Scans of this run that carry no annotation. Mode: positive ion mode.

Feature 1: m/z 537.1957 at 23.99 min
BEGIN PEAKS
'300.0609' '100';
'149.0441' '94';
'419.8505' '91';
'299.0601' '88';
'281.0499' '81';
'282.0502' '80';
'478.8622' '58';
'416.0347' '51';
'322.9137' '46';
'345.9749' '29';
'304.9034' '25';
'344.9747' '25';
'360.0286' '22';
'150.0428' '21';
'360.8366' '18';
'415.0363' '14';
'167.0544' '13';
'221.0830' '13';
'394.8421' '13';
'281.9112' '12';
'359.0265' '10';
'223.0629' '10';
'453.8535' '10';
'263.8995' '9';
'222.0824' '9';
'327.9635' '7';
'342.0158' '7';
'168.0541' '7'
END PEAKS

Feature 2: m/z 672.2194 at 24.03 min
BEGIN PEAKS
'609.0676' '100';
'576.9991' '42';
'236.9787' '32';
'355.0368' '24';
'595.0182' '12';
'655.4485' '10';
'584.3718' '9';
'281.0132' '8';
'371.0215' '7';
'297.0496' '7';
'654.5071' '7';
'585.4909' '5'
END PEAKS

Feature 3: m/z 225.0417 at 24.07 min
BEGIN PEAKS
'209.0278' '100';
'211.0072' '70';
'105.0334' '60';
'197.0949' '57';
'184.8891' '22';
'207.1501' '20';
'207.1732' '18';
'207.1323' '17';
'147.0441' '17';
'151.1220' '16';
'123.1147' '13';
'179.1427' '13';
'101.0134' '12';
'179.0325' '12';
'165.0908' '11';
'99.9447' '10'
END PEAKS

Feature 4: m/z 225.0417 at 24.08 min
BEGIN PEAKS
'209.0025' '100';
'207.1556' '49';
'183.0370' '14';
'179.2194' '9';
'165.0813' '9';
'189.2103' '8';
'141.1253' '8';
'122.9773' '5';
'197.1374' '4'
END PEAKS

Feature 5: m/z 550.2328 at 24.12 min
BEGIN PEAKS
'532.4962' '100';
'392.3871' '42';
'533.3477' '40';
'531.5962' '24';
'505.5050' '24';
'487.4356' '16';
'184.1141' '16';
'541.5031' '16';
'221.0793' '15';
'492.3358' '15';
'504.5968' '13';
'445.2700' '12';
'462.1872' '12';
'490.0431' '11';
'534.3069' '10';
'461.3698' '10';
'491.2838' '10';
'369.1714' '9';
'237.2651' '8';
'443.3917' '8';
'312.1859' '8';
'447.1491' '6';
'310.3339' '6';
'295.1433' '6';
'462.9790' '6';
'472.9408' '6';
'517.5473' '6';
'433.4276' '6'
END PEAKS

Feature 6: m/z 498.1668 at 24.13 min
BEGIN PEAKS
'453.2647' '100';
'480.3739' '73';
'481.3688' '51';
'435.3706' '35';
'479.4982' '21';
'417.3483' '17';
'438.3416' '16';
'393.2033' '14';
'463.2824' '13';
'441.3333' '12';
'425.3303' '11';
'399.3821' '10';
'358.2571' '8';
'406.1160' '7';
'365.3614' '7';
'449.1743' '7';
'352.3596' '7';
'333.2935' '6';
'293.3586' '6';
'470.9267' '6';
'462.2192' '5';
'227.2365' '5';
'311.1536' '5';
'184.0841' '5';
'337.2705' '5';
'407.4473' '5';
'461.5406' '5';
'123.0702' '4'
END PEAKS

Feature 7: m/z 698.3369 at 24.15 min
BEGIN PEAKS
'597.2167' '100';
'653.2792' '78';
'541.1542' '38';
'184.0723' '7';
'329.0942' '6';
'409.0598' '5'
END PEAKS

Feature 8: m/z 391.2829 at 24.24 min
BEGIN PEAKS
'148.9711' '100';
'279.1580' '95';
'113.1032' '33';
'166.9907' '23';
'261.1584' '15';
'373.3373' '13';
'71.1002' '10';
'278.3477' '5'
END PEAKS

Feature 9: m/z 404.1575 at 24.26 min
BEGIN PEAKS
'341.1818' '100';
'359.2116' '55';
'386.3392' '53';
'387.1772' '33';
'325.1300' '24';
'385.3116' '22';
'323.1661' '15';
'330.2100' '14';
'346.2863' '12';
'157.0586' '12';
'344.2306' '11';
'390.2721' '10';
'369.2222' '9';
'239.1328' '9';
'340.3165' '8';
'328.2581' '8';
'283.1057' '8';
'223.1466' '8';
'169.0495' '8';
'152.9793' '8';
'241.1226' '7';
'305.2950' '7';
'271.1187' '7';
'113.0431' '7';
'307.1837' '7';
'203.2585' '7';
'243.0713' '7';
'297.0131' '7'
END PEAKS

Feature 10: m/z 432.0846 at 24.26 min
BEGIN PEAKS
'362.0248' '100';
'344.0140' '67';
'361.0246' '44';
'149.0441' '33';
'343.0143' '28';
'360.0275' '23';
'151.0408' '19';
'342.0169' '16';
'150.0429' '10';
'312.2957' '10';
'432.0844' '8';
'327.9825' '7';
'98.9839' '6';
'167.0553' '5';
'311.2952' '5'
END PEAKS

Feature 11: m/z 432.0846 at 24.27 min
BEGIN PEAKS
'344.0088' '100';
'343.0213' '57';
'341.9974' '23';
'416.0713' '10';
'312.3130' '7';
'415.3897' '6';
'341.0346' '6'
END PEAKS

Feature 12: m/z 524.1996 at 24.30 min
BEGIN PEAKS
'506.3752' '100';
'447.1542' '91';
'184.0466' '15';
'339.3233' '12';
'446.3996' '8';
'479.3721' '6'
END PEAKS

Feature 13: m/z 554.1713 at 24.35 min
BEGIN PEAKS
'491.4221' '100';
'509.4362' '95';
'311.2685' '95';
'537.3447' '73';
'536.4377' '64';
'508.5026' '41';
'535.4153' '27';
'327.2514' '26';
'496.3977' '23';
'538.1138' '19';
'199.1173' '19';
'449.2418' '19';
'473.4010' '18';
'431.0151' '18';
'494.2589' '16';
'519.5607' '14';
'451.3777' '12';
'475.6931' '12';
'492.8870' '10';
'505.0636' '10';
'358.7925' '10';
'413.2946' '10';
'433.4481' '9';
'415.0380' '9';
'253.1098' '9';
'371.2489' '8';
'432.4937' '8';
'209.0471' '8'
END PEAKS

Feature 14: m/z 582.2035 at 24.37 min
BEGIN PEAKS
'371.0773' '100';
'519.1474' '51';
'429.1016' '15';
'355.1339' '8';
'505.1684' '7';
'537.5323' '6';
'526.2651' '6';
'565.4456' '5';
'223.0354' '5';
'564.5166' '5';
'447.1362' '4';
'372.0112' '4'
END PEAKS

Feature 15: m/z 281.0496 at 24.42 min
BEGIN PEAKS
'263.0810' '100';
'245.2356' '32';
'264.1014' '19';
'223.0780' '11';
'165.0844' '8';
'105.0229' '7';
'207.1092' '6';
'199.1773' '6';
'141.0589' '6';
'221.0812' '6';
'235.2597' '5';
'169.1292' '5';
'109.1381' '5';
'205.2260' '5';
'123.0719' '5'
END PEAKS

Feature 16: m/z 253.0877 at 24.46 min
BEGIN PEAKS
'235.1303' '100';
'210.9840' '55';
'195.0026' '49';
'217.1533' '21';
'193.0800' '11';
'177.1232' '11';
'225.1440' '10';
'197.0972' '8';
'175.0123' '7';
'169.0088' '6';
'151.0757' '6';
'236.2187' '5';
'137.1617' '4';
'179.2095' '4';
'171.1134' '4';
'123.1209' '4';
'109.0947' '4'
END PEAKS

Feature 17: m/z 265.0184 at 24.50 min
BEGIN PEAKS
'247.1520' '100';
'149.0342' '16';
'229.2031' '12';
'207.0698' '11';
'223.0550' '10';
'205.1592' '9';
'219.1451' '9';
'163.0445' '9';
'151.1046' '8';
'123.0463' '7';
'246.1604' '7';
'209.0165' '7';
'176.9885' '6';
'126.9961' '5';
'121.0994' '5';
'135.1153' '5'
END PEAKS

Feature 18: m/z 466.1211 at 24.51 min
BEGIN PEAKS
'294.3142' '100';
'312.3249' '54';
'448.3168' '34';
'392.2908' '14';
'155.0097' '4'
END PEAKS

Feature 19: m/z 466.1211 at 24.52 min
BEGIN PEAKS
'448.3422' '100';
'312.3077' '30';
'449.1293' '12';
'447.5479' '7';
'421.3300' '5';
'294.3207' '4';
'423.2735' '4'
END PEAKS

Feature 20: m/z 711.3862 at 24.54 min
BEGIN PEAKS
'370.1841' '100';
'369.1807' '93';
'448.1720' '34';
'447.1682' '22';
'184.0726' '16';
'598.2716' '12';
'622.3093' '11';
'654.3375' '9';
'168.0285' '7';
'181.0259' '7';
'251.3119' '7';
'158.0630' '6';
'400.6615' '6';
'426.3923' '6';
'304.7677' '6';
'264.8208' '5';
'187.1638' '5';
'686.6790' '5';
'682.1554' '5';
'90.8994' '5';
'109.1199' '5';
'163.9647' '4'
END PEAKS

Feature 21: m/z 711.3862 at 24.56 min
BEGIN PEAKS
'654.3835' '100';
'653.4684' '11';
'369.1882' '11';
'370.1771' '7'
END PEAKS

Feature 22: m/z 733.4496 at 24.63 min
BEGIN PEAKS
'715.6118' '100';
'716.5802' '66';
'635.6218' '63';
'697.6356' '32';
'673.5675' '25';
'548.4149' '23';
'184.0761' '18';
'356.0903' '14';
'372.1298' '14';
'521.2186' '14';
'675.4064' '13';
'617.5090' '13';
'561.3746' '13';
'533.4343' '12';
'645.4047' '12';
'604.4305' '12';
'646.3708' '12';
'714.5743' '11';
'355.0628' '11';
'473.2682' '11';
'398.1876' '10';
'632.4984' '10';
'371.1253' '10';
'652.6936' '10';
'671.6047' '10';
'592.4078' '9';
'648.2687' '9';
'546.4200' '9'
END PEAKS

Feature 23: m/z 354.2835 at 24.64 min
BEGIN PEAKS
'103.0479' '100';
'175.0895' '70';
'337.2585' '33';
'266.9674' '25';
'336.4158' '10';
'309.1270' '5'
END PEAKS

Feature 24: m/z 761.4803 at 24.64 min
BEGIN PEAKS
'191.1419' '100';
'184.0720' '43';
'151.0748' '33';
'207.1366' '20';
'149.0447' '11';
'135.0797' '10';
'299.0628' '7';
'300.0602' '7';
'301.0557' '7';
'282.0483' '6';
'360.0295' '6';
'602.8356' '6';
'721.7032' '5';
'761.4843' '5';
'172.1198' '5';
'609.5915' '5';
'341.3004' '5';
'390.7048' '5';
'435.2301' '5';
'242.1420' '5';
'97.0870' '5';
'179.1216' '4';
'721.0385' '4';
'419.6726' '4';
'261.9967' '4';
'162.0340' '4'
END PEAKS

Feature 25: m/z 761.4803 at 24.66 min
BEGIN PEAKS
'716.4125' '100';
'698.4333' '80';
'548.2108' '15';
'743.6517' '12';
'660.4343' '12';
'505.2502' '10';
'589.4697' '10';
'207.1203' '10';
'604.4056' '9';
'283.0790' '9';
'506.1868' '8';
'282.0202' '8';
'410.2351' '8';
'642.5368' '7';
'742.9900' '7';
'744.8684' '6';
'663.6443' '5';
'701.6282' '5';
'700.1718' '5';
'547.4242' '5';
'510.1884' '5';
'631.3766' '4'
END PEAKS

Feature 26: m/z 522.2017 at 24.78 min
BEGIN PEAKS
'445.1108' '100';
'504.4206' '19';
'459.2365' '18';
'477.1744' '13';
'503.4558' '8';
'321.2208' '6';
'505.4023' '4'
END PEAKS

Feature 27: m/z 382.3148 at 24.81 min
BEGIN PEAKS
'103.0749' '100';
'100.1123' '6';
'229.9100' '6';
'323.3911' '6';
'129.9371' '5';
'277.0089' '5';
'255.1252' '5';
'163.9900' '4';
'141.1063' '4'
END PEAKS

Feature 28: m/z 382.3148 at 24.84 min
BEGIN PEAKS
'103.0318' '100';
'175.1260' '71';
'364.3515' '45';
'337.1796' '36';
'365.2823' '14';
'322.2074' '7';
'346.3566' '6';
'347.3044' '5'
END PEAKS

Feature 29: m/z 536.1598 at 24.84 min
BEGIN PEAKS
'299.0605' '100';
'281.0499' '74';
'149.0442' '55';
'415.0347' '45';
'344.9748' '22';
'359.0271' '16';
'167.0547' '13';
'221.0832' '11';
'341.0168' '9';
'223.0626' '8';
'326.9644' '7';
'239.0937' '5';
'147.0648' '4'
END PEAKS

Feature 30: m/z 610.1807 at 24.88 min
BEGIN PEAKS
'355.0681' '100';
'285.0082' '33';
'221.0831' '28';
'299.0602' '20';
'149.0441' '19';
'281.0498' '14';
'400.9833' '13';
'239.0937' '13';
'415.0347' '10';
'418.9930' '6';
'344.9741' '6';
'266.9981' '5'
END PEAKS

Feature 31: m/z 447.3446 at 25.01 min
BEGIN PEAKS
'431.0922' '100';
'289.0473' '54';
'141.0398' '38';
'307.0830' '24';
'429.2225' '19';
'85.0815' '10';
'99.1382' '9';
'430.1264' '8';
'343.0182' '6'
END PEAKS

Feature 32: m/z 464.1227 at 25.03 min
BEGIN PEAKS
'447.1196' '100';
'446.3856' '66';
'419.3496' '39';
'445.3330' '31';
'401.3051' '9';
'418.4329' '6';
'334.3077' '6';
'404.4104' '6';
'431.3107' '5';
'427.4969' '5'
END PEAKS

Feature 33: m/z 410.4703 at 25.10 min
BEGIN PEAKS
'392.4009' '100';
'393.3330' '62';
'217.0055' '60';
'365.2890' '34';
'350.2317' '17';
'123.0086' '14';
'341.1003' '11';
'195.1014' '9';
'369.0707' '9';
'352.2094' '9';
'281.1259' '7';
'318.3095' '6';
'339.1909' '6';
'115.0920' '6';
'164.1332' '6';
'137.0830' '5';
'368.2180' '5';
'347.3022' '5';
'323.1685' '4';
'149.0211' '4';
'220.2104' '4';
'191.1765' '4'
END PEAKS

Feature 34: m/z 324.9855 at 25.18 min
BEGIN PEAKS
'307.2282' '100';
'289.2097' '20';
'306.2590' '19';
'265.1895' '16';
'279.2264' '15';
'282.9916' '11';
'267.2166' '9';
'223.0826' '9';
'280.2302' '8';
'237.1492' '7';
'241.1905' '7';
'111.0874' '7';
'261.2892' '6';
'308.3018' '6';
'255.2208' '6';
'225.2532' '5';
'191.1415' '5';
'251.1520' '5';
'281.0277' '5';
'219.1023' '5';
'249.2950' '4';
'151.1645' '4'
END PEAKS

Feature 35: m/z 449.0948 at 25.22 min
BEGIN PEAKS
'431.2360' '100';
'433.1156' '51';
'294.3678' '19';
'391.1927' '18';
'430.4483' '18';
'432.1309' '15';
'404.3057' '14';
'393.0259' '13';
'389.3946' '11';
'284.8565' '10';
'295.2526' '9';
'413.4876' '7';
'313.2854' '7';
'141.0923' '7';
'392.2206' '6';
'305.1281' '6';
'440.9971' '6';
'289.1782' '5';
'366.9810' '5';
'440.1293' '5';
'405.0672' '4';
'359.2106' '4';
'279.1176' '4'
END PEAKS

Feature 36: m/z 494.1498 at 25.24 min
BEGIN PEAKS
'449.3615' '100';
'476.4046' '72';
'431.3685' '37';
'475.5558' '34';
'477.3418' '29';
'478.1887' '22';
'415.9745' '18';
'434.2999' '14';
'433.4710' '12';
'458.5471' '12';
'307.2115' '11';
'436.2988' '9';
'457.5248' '8';
'447.9654' '8';
'450.1744' '7';
'406.1016' '6';
'340.6666' '6';
'408.2110' '5';
'416.9165' '5';
'358.3694' '5';
'364.4443' '4';
'258.2522' '4';
'319.3387' '4';
'409.1335' '4';
'298.1938' '4';
'183.9800' '4'
END PEAKS

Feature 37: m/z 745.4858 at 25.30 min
BEGIN PEAKS
'700.3666' '100';
'644.3954' '87';
'191.0692' '71';
'588.3025' '41';
'410.1620' '30';
'532.2441' '27';
'727.6136' '13';
'643.5427' '9';
'508.3191' '8';
'325.2613' '7';
'163.1866' '5';
'555.3564' '5';
'647.6093' '5'
END PEAKS

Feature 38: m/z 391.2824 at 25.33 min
BEGIN PEAKS
'279.1407' '100';
'149.0156' '95';
'113.0709' '34';
'167.0072' '22';
'261.0517' '22';
'373.3069' '12';
'374.1639' '5'
END PEAKS

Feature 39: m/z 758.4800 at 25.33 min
BEGIN PEAKS
'299.0608' '100';
'359.0275' '76';
'281.0498' '75';
'121.0643' '71';
'247.2040' '71';
'184.0724' '68';
'149.0441' '60';
'291.2302' '59';
'133.0853' '59';
'415.0345' '51';
'221.0831' '45';
'355.0682' '44';
'341.0156' '42';
'147.0796' '30';
'165.0901' '28';
'292.2342' '27';
'225.0410' '25';
'248.2075' '21';
'344.9746' '16';
'149.0949' '15';
'131.0698' '12';
'135.0801' '12';
'239.0941' '12';
'429.0835' '10';
'167.0550' '10';
'177.1124' '9';
'285.0092' '9';
'670.7004' '9'
END PEAKS

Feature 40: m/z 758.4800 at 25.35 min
BEGIN PEAKS
'281.0532' '100';
'503.1494' '86';
'429.0835' '37';
'740.4518' '24';
'291.2614' '21';
'341.0275' '19';
'355.1153' '18';
'686.5814' '16';
'741.4828' '14';
'292.2546' '13';
'221.0708' '13';
'330.9999' '10';
'415.0744' '10';
'504.2732' '10';
'289.8561' '9';
'309.1649' '8';
'623.6604' '8';
'247.2949' '8';
'266.8967' '7';
'700.6877' '7';
'485.4398' '7';
'463.7115' '7';
'695.4211' '7';
'352.8127' '6';
'458.3587' '6';
'617.6356' '6';
'713.5056' '5';
'282.0843' '5'
END PEAKS

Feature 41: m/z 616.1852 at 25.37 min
BEGIN PEAKS
'607.2066' '100';
'598.5046' '56';
'599.4792' '25';
'608.0175' '24';
'553.2003' '23';
'481.0662' '20';
'517.4260' '18';
'580.5674' '16';
'557.8479' '15';
'597.5447' '14';
'518.5164' '13';
'558.5359' '13';
'492.8307' '12';
'359.0806' '12';
'581.3973' '11';
'571.1672' '10';
'486.4591' '10';
'554.1606' '9';
'356.0696' '9';
'415.2009' '9';
'477.1339' '9';
'495.2233' '8';
'535.3863' '7';
'481.8216' '7';
'467.5247' '7';
'573.5699' '6';
'318.1857' '6';
'484.2892' '6'
END PEAKS

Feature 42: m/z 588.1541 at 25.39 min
BEGIN PEAKS
'570.3105' '100';
'527.9437' '85';
'571.3577' '21';
'530.1917' '21';
'489.4137' '18';
'490.3615' '17';
'529.2251' '17';
'543.3840' '14';
'493.1363' '13';
'301.2401' '11';
'525.7090' '10';
'488.7367' '10';
'440.4658' '9';
'237.1637' '9';
'477.2134' '9';
'400.2750' '8';
'535.3279' '8';
'565.6669' '8';
'474.5663' '8';
'424.2388' '8';
'503.1421' '8';
'550.1799' '7';
'419.0535' '7';
'455.5202' '7';
'255.1544' '7';
'248.1358' '6';
'431.2590' '6';
'415.2589' '6'
END PEAKS

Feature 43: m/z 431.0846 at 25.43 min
BEGIN PEAKS
'342.9571' '100';
'341.9847' '26';
'340.9799' '18';
'414.9824' '11'
END PEAKS

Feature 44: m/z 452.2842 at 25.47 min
BEGIN PEAKS
'407.2414' '100';
'434.2757' '41';
'435.4356' '25';
'389.2925' '12';
'258.2364' '10';
'391.6856' '6';
'408.2348' '6'
END PEAKS

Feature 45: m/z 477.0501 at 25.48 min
BEGIN PEAKS
'135.0618' '100';
'344.9747' '79';
'153.0722' '32';
'406.9901' '27';
'326.9640' '19';
'388.9811' '13';
'93.0364' '7';
'328.9443' '5'
END PEAKS

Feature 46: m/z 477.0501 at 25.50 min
BEGIN PEAKS
'326.9615' '100';
'459.4784' '45';
'135.0050' '36';
'389.1019' '13';
'458.4155' '13';
'419.1962' '10';
'460.4255' '7';
'432.4643' '6';
'344.9757' '5';
'403.1004' '5';
'414.4001' '5';
'417.2745' '5';
'441.3083' '5';
'421.2902' '4'
END PEAKS

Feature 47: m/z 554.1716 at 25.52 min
BEGIN PEAKS
'404.0347' '100';
'509.5045' '79';
'536.4602' '68';
'508.5341' '65';
'342.0901' '60';
'537.3782' '48';
'403.0703' '44';
'535.5099' '41';
'341.1350' '41';
'491.4884' '39';
'311.3786' '33';
'473.5383' '32';
'184.0562' '19';
'449.2731' '16';
'496.4110' '16';
'469.4200' '16';
'466.2422' '16';
'199.1463' '16';
'476.2165' '15';
'451.4380' '14';
'519.3317' '14';
'494.4627' '14';
'538.2446' '12';
'343.1408' '10';
'321.2254' '10';
'405.1916' '10';
'433.7749' '10';
'480.3556' '9'
END PEAKS

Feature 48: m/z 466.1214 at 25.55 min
BEGIN PEAKS
'294.3141' '100';
'312.3248' '37';
'448.3165' '12';
'392.2901' '10';
'100.1117' '5'
END PEAKS

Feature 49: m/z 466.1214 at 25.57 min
BEGIN PEAKS
'448.3701' '100';
'312.3410' '29';
'421.2752' '22';
'449.2798' '18';
'447.4610' '9'
END PEAKS

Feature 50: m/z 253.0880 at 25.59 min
BEGIN PEAKS
'235.1234' '100';
'210.9808' '74';
'195.0137' '71';
'217.1293' '24';
'207.1665' '14';
'193.1422' '13';
'182.1626' '11';
'235.9495' '9';
'179.1232' '8';
'175.0986' '7';
'111.0499' '6';
'177.0704' '6';
'169.0511' '5';
'147.0870' '5';
'109.1231' '5';
'197.2109' '4'
END PEAKS

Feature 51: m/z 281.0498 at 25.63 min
BEGIN PEAKS
'263.1378' '100';
'221.1831' '71';
'245.2568' '16';
'263.7438' '14';
'123.1150' '7';
'151.1615' '7';
'211.2601' '7';
'253.2163' '6';
'97.1148' '6';
'221.9203' '6';
'197.1978' '5';
'183.1830' '5';
'147.0727' '5';
'210.0059' '5';
'238.8906' '5';
'246.2934' '5';
'175.1935' '4'
END PEAKS

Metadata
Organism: Mus musculus
Mass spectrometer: LTQ Orbitrap Velos Pro
Study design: Lipidomics of mouse lung after infection with wild-type or mutant H7N9 influenza virus, compared with mock inoculation. Lungs were collected at 1, 2, 4 and 7 days after infection with about 5 biological replicates per group.
Preparation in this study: Lung homogenized in ammonium bicarbonate; MPLEx chloroform/methanol extraction, lipid (organic) phase analysed by LC-MS/MS on LTQ Orbitrap Velos Pro, positive mode.
Material: lung
Method: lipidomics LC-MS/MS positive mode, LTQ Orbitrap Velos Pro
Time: 2 days
Study: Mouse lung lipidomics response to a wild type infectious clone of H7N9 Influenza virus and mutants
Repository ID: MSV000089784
